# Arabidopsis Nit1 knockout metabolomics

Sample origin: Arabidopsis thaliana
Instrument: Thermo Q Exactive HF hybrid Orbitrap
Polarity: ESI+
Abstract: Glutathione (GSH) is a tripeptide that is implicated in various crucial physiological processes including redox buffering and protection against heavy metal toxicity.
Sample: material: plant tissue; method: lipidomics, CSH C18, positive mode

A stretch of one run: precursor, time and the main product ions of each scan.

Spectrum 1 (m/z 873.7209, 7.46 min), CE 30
m/z  Relative intensity
711.6690  2.6
693.6600  5.0
595.2819  77.8
594.2782  100.0
593.2738  42.3
592.2695  5.8
535.2613  28.8
534.2583  35.7
533.2551  12.8
462.2353  3.1
461.2276  4.8
460.2216  4.8
459.2187  2.1

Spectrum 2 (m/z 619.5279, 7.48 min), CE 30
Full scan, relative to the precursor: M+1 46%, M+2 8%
m/z  Relative intensity
619.5278  100.0
154.8741  1.1

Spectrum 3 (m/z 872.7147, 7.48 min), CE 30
m/z  Relative intensity
692.6562  2.3
594.2794  100.0
593.2747  82.0
592.2682  15.2
534.2583  47.1
533.2553  33.3
520.2428  2.0
462.2375  2.5
461.2303  4.1
460.2221  7.4
459.2192  4.5

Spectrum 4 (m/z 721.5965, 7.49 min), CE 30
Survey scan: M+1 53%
m/z  Relative intensity
721.5961  100.0
392.3416  0.5

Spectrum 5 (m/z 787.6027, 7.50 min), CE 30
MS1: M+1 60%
m/z  Relative intensity
787.6008  100.0
215.2561  0.8
196.8902  1.3
184.0738  1.2
95.0859  0.6
81.0701  0.7

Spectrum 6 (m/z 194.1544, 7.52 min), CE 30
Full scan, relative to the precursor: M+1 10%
m/z  Relative intensity
194.1542  100.0
135.0438  2.5
129.0726  1.1
104.0707  3.1
98.0600  1.1

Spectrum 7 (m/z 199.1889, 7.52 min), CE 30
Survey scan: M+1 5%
m/z  Relative intensity
199.1889  100.0
74.0965  1.5

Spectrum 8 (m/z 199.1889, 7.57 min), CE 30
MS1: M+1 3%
m/z  Relative intensity
199.1890  100.0
100.0759  0.7
83.0857  0.8
80.9480  0.7
74.0966  1.4

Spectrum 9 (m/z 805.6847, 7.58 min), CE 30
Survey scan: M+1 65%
m/z  Relative intensity
805.6849  100.0
216.8147  0.9
201.4104  1.1
89.5235  1.3
89.5165  3.5

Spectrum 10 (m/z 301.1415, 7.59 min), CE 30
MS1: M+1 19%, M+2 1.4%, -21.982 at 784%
m/z  Relative intensity
301.1423  100.0
214.8746  2.3

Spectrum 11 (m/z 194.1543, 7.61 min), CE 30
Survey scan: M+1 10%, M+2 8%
m/z  Relative intensity
194.1541  100.0
135.0443  2.8
129.0734  1.5
104.0707  3.4
98.0601  1.2

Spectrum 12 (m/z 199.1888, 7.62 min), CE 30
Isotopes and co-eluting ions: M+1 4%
m/z  Relative intensity
199.1889  100.0
83.0857  0.6
74.0965  1.4

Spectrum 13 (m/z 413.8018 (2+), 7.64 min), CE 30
m/z  Relative intensity
644.5334  2.7
643.5301  9.5
413.8013  9.0
387.2895  10.1
331.2634  10.1
184.0736  100.0
179.1432  2.8
175.1488  3.5
124.9998  4.5
95.0854  2.4
86.0966  9.8
81.0700  2.7

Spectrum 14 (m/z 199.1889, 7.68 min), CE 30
m/z  Relative intensity
199.1890  100.0
74.0966  1.5

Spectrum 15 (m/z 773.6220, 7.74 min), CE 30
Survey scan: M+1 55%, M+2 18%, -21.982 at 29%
m/z  Relative intensity
773.6214  100.0
239.0954  0.9
184.0738  2.0
85.9607  1.4
85.9540  3.2

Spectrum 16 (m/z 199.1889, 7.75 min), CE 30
m/z  Relative intensity
199.1889  100.0
74.0967  1.4

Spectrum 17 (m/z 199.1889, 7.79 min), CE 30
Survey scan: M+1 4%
m/z  Relative intensity
199.1889  100.0
100.0756  0.7
74.0965  1.7

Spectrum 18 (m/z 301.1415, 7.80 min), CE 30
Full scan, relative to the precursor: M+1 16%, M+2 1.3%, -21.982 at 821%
m/z  Relative intensity
301.1422  100.0

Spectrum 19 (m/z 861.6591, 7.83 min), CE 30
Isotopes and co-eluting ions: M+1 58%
m/z  Relative intensity
861.6581  100.0
465.2827  3.4

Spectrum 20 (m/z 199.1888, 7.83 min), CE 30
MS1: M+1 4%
m/z  Relative intensity
199.1889  100.0
100.0756  0.8
74.0967  1.5

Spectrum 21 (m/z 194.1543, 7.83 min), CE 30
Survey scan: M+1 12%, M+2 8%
m/z  Relative intensity
194.1541  100.0
135.0440  2.2
129.0735  1.4
104.0708  3.2
98.0600  1.0

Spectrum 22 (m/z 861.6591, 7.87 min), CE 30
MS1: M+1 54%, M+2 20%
m/z  Relative intensity
861.6584  100.0
465.2825  3.8

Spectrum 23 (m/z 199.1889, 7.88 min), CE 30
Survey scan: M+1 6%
m/z  Relative intensity
199.1889  100.0
100.0757  0.8
74.0965  1.3

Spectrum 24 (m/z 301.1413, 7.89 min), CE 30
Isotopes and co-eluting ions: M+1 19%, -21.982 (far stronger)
m/z  Relative intensity
301.1434  100.0
283.1359  0.5
107.0689  0.5
106.0649  2.0

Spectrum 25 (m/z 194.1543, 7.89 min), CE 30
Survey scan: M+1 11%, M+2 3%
m/z  Relative intensity
194.1542  100.0
135.0442  2.6
129.0730  1.5
104.0707  3.8
98.0601  1.2

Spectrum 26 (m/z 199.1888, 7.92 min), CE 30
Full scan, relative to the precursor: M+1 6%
m/z  Relative intensity
199.1889  100.0
100.0755  0.7
74.0964  1.9

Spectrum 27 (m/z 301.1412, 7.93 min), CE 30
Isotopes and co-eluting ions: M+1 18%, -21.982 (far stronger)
m/z  Relative intensity
301.1422  100.0
106.0653  1.1

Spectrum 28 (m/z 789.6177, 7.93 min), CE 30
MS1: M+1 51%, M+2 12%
m/z  Relative intensity
789.6161  100.0
219.2044  0.6
184.0735  1.4
88.1123  0.6

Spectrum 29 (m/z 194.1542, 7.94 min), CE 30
m/z  Relative intensity
194.1541  100.0
135.0443  2.8
129.0729  1.5
104.0708  3.2
98.0600  1.2

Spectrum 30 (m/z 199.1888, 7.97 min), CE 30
m/z  Relative intensity
199.1889  100.0
100.0755  0.7
80.9480  0.8
74.0966  1.6

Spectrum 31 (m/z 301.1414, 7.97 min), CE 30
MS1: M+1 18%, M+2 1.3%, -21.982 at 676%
m/z  Relative intensity
301.1422  100.0
106.0652  0.7

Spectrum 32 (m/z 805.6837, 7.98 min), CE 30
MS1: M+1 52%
m/z  Relative intensity
805.6852  100.0
782.1970  0.8
772.6106  12.4
369.4443  0.6
219.2052  1.0

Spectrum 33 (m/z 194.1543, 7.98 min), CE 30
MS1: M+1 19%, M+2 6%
m/z  Relative intensity
194.1541  100.0
135.0440  2.9
129.0728  1.0
104.0707  2.8
98.0603  1.4

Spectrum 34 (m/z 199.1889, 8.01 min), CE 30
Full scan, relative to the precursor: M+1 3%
m/z  Relative intensity
199.1890  100.0
100.0758  0.6
74.0966  1.5

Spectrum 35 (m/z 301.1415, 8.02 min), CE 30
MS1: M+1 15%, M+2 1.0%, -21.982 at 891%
m/z  Relative intensity
301.1423  100.0
106.0651  0.6

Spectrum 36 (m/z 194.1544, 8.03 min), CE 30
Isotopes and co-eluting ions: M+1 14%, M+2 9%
m/z  Relative intensity
194.1542  100.0
135.0443  2.7
129.0728  1.6
104.0707  3.0
98.0601  1.1

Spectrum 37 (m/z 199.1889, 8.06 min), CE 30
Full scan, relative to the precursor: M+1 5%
m/z  Relative intensity
199.1890  100.0
74.0966  1.5

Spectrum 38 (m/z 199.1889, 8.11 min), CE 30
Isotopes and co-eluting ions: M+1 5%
m/z  Relative intensity
199.1890  100.0
100.0757  0.7
74.0965  1.7

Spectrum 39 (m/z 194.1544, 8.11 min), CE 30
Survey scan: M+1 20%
m/z  Relative intensity
194.1542  100.0
135.0442  2.0
129.0730  1.1
104.0709  3.0
98.0600  1.1

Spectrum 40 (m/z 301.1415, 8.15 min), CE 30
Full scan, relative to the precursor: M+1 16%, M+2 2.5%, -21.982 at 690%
m/z  Relative intensity
301.1422  100.0
106.0653  0.6
